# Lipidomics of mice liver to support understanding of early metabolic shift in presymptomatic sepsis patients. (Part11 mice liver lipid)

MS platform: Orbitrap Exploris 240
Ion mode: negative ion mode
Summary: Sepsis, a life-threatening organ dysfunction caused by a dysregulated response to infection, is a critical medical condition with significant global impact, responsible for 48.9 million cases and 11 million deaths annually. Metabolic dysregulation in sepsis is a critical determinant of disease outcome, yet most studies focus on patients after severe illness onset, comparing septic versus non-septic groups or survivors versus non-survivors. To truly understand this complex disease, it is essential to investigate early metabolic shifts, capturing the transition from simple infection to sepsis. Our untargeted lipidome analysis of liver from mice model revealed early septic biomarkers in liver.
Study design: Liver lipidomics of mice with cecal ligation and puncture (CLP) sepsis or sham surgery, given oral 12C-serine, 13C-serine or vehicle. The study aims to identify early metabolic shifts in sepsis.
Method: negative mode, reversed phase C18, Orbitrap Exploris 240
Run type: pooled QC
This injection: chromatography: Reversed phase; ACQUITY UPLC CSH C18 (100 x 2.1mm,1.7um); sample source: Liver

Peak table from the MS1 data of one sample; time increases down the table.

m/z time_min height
297.047 15.24 6.0e5
224.027 15.24 5.9e5
225.025 15.24 4.1e5
240.059 15.24 1.8e5
241.056 15.24 1.6e5
1026.163 15.25 1.8e5
1473.980 15.28 2.8e5
1423.965 15.40 2.8e5
239.060 15.41 9.0e5
313.078 15.41 5.8e5
224.027 15.41 3.7e5
297.047 15.41 3.6e5
225.025 15.41 2.6e5
1449.980 15.43 1.2e6
1471.962 15.45 3.4e5
239.060 15.57 5.5e5
313.078 15.57 3.8e5
297.047 15.57 2.2e5
225.025 15.57 1.6e5
224.027 15.58 2.0e5
1451.996 15.66 2.5e5
223.028 15.72 8.6e5
223.028 15.87 6.4e5
341.049 16.29 1.4e5
493.242 16.41 2.5e5
299.002 16.42 2.1e5
491.359 18.41 1.6e5
325.184 19.08 2.9e5
231.932 19.38 2.5e5
296.890 19.85 1.9e5
323.909 19.89 1.7e5
459.884 19.91 1.4e5
394.891 19.94 1.9e5
527.872 19.95 1.7e5
394.891 20.10 1.6e5
394.890 20.26 2.1e5
333.938 20.29 3.2e5
265.951 20.31 2.7e5
401.925 20.52 2.5e5
394.891 20.59 2.1e5
500.853 20.69 1.6e5
469.913 20.75 2.3e5
595.859 20.84 1.7e5
299.919 20.92 1.4e5
394.890 20.93 2.4e5
435.894 20.94 2.4e5
367.906 20.95 3.3e5
442.894 20.96 4.9e5
308.916 20.96 2.1e5
503.881 20.96 2.1e5
673.875 20.96 1.9e5
306.919 20.98 6.2e5
510.881 20.98 6.1e5
374.906 20.98 4.8e5
537.901 20.98 2.5e5
568.840 20.98 2.2e5
636.827 20.98 2.1e5
240.929 20.98 1.9e5
704.814 20.98 1.6e5
663.846 20.98 1.4e5
646.856 20.99 5.7e5
238.932 20.99 5.3e5
714.843 20.99 4.8e5
605.888 20.99 3.1e5
772.802 20.99 1.7e5
352.912 20.99 1.6e5
376.903 20.99 1.6e5
578.869 21.00 5.7e5
782.830 21.00 4.5e5
850.818 21.00 3.5e5
986.794 21.00 2.2e5
648.854 21.00 2.2e5
594.842 21.00 1.9e5
526.854 21.00 1.7e5
784.829 21.00 1.7e5
692.848 21.00 1.7e5
507.875 21.00 1.6e5
202.079 21.01 1.3e6
430.928 21.01 5.6e5
702.877 21.01 4.8e5
203.087 21.01 3.5e5
996.822 21.01 3.1e5
838.852 21.01 3.0e5
343.995 21.01 2.9e5
371.901 21.01 2.6e5
439.888 21.01 2.4e5
225.897 21.01 2.4e5
906.841 21.01 1.9e5
444.891 21.01 1.8e5
741.861 21.01 1.8e5
824.808 21.01 1.5e5
711.837 21.01 1.5e5
575.863 21.01 1.5e5
624.862 21.01 1.4e5
1190.756 21.01 1.4e5
724.872 21.02 1.2e6
294.953 21.02 9.4e5
792.859 21.02 9.3e5
860.847 21.02 6.9e5
566.903 21.02 6.1e5
